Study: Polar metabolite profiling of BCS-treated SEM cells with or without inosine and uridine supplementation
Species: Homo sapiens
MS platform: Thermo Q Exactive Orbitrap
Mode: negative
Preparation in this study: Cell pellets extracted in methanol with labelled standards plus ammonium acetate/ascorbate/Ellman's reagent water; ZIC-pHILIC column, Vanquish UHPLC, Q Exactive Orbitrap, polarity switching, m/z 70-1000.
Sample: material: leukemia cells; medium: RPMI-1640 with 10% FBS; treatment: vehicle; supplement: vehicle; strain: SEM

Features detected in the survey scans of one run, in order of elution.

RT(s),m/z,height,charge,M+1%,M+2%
153,85.029,9.5e4,-,-,-
154,94.226,3.8e5,-,-,-
154,229.145,3.3e5,-,-,-
154,171.067,3.2e5,-,-,-
154,248.582,2.6e5,-,-,-
154,819.562,1.9e5,-,-,-
154,348.037,1.9e5,-,-,-
154,743.544,1.8e5,-,-,-
154,112.987,1.6e5,-,-,-
154,225.928,1.5e5,-,-,-
154,86.025,1.4e5,-,-,-
156,225.011,2.3e5,-,-,-
156,180.035,2.2e5,-,-,-
156,106.996,1.8e5,-,-,-
157,648.983,7.1e5,1,45,-
157,172.992,6.6e5,-,-,-
157,381.981,5.0e5,-,-,-
157,745.561,2.8e5,-,-,-
157,159.104,2.2e5,-,-,-
157,297.243,2.1e5,-,-,-
157,151.041,2.0e5,-,-,-
157,131.073,1.9e5,-,-,-
157,109.042,1.9e5,-,-,-
157,869.989,1.5e5,-,-,-
158,350.015,4.0e5,-,-,-
158,108.004,3.9e5,-,-,-
158,101.061,3.6e5,-,-,-
158,171.999,2.7e5,-,-,-
158,184.992,2.2e5,-,-,-
158,156.997,1.7e5,-,-,-
158,94.995,1.3e5,-,-,-
158,79.957,9.8e4,-,-,-
159,186.114,1.3e6,-,-,-
159,81.046,4.3e5,-,-,-
159,94.226,3.8e5,-,-,-
159,178.052,3.3e5,-,-,-
159,71.890,2.2e5,-,-,-
159,683.018,1.9e5,-,-,-
159,158.083,1.5e5,-,-,-
160,170.002,6.2e5,-,-,-
160,190.055,5.2e5,-,-,-
160,122.992,4.7e5,-,-,-
160,157.052,2.1e5,-,-,-
160,183.013,1.9e5,-,-,-
160,794.557,1.8e5,-,-,-
160,528.271,1.2e5,-,-,-
161,423.034,5.6e5,-,-,-
161,423.226,4.7e5,-,-,-
161,371.059,3.4e5,-,-,-
161,413.942,2.5e5,-,-,-
161,227.998,2.1e5,-,-,-
161,258.977,1.4e5,-,-,-
162,397.947,4.0e5,-,-,-
162,115.041,3.7e5,-,-,-
162,149.002,2.4e5,-,-,-
162,871.594,2.1e5,-,-,-
162,145.015,1.6e5,-,-,-
164,91.022,5.3e5,-,-,-
164,423.051,2.6e5,-,-,-
164,736.177,2.0e5,-,-,-
164,213.150,1.9e5,-,-,-
165,181.992,6.8e5,-,-,-
165,366.970,5.8e5,-,-,-
165,135.031,5.1e5,-,-,-
165,95.980,2.4e5,-,-,-
165,100.986,1.8e5,-,-,-
165,227.017,1.7e5,-,-,-
167,222.982,1.5e6,-,-,-
167,446.971,3.3e5,-,-,-
167,154.016,3.0e5,-,-,-
167,279.992,2.2e5,-,-,-
167,165.021,2.0e5,-,-,-
167,185.119,2.0e5,-,-,-
167,154.982,1.8e5,-,-,-
167,206.005,1.7e5,-,-,-
167,438.991,1.5e5,-,-,-
167,75.009,1.4e5,-,-,-
167,85.029,1.3e5,-,-,-
167,127.005,1.1e5,-,-,-
168,419.063,2.1e5,-,-,-
168,96.977,1.4e5,-,-,-
169,150.003,3.8e5,-,-,-
169,199.098,1.7e5,-,-,-
169,195.004,1.5e5,-,-,-
169,237.125,1.3e5,-,-,-
171,122.008,2.2e5,-,-,-
171,177.093,1.9e5,-,-,-
171,122.034,1.9e5,-,-,-
172,83.014,1.4e6,-,-,-
172,94.996,3.5e5,-,-,-
172,216.934,3.2e5,-,-,-
172,340.203,3.0e5,-,-,-
172,183.013,2.1e5,-,-,-
172,673.368,1.6e5,-,-,-
173,151.965,6.5e5,-,-,-
173,172.959,5.3e5,-,-,-
173,147.021,4.2e5,-,-,-
173,156.990,2.8e5,-,-,-
173,184.980,2.6e5,-,-,-
173,765.531,1.8e5,-,-,-
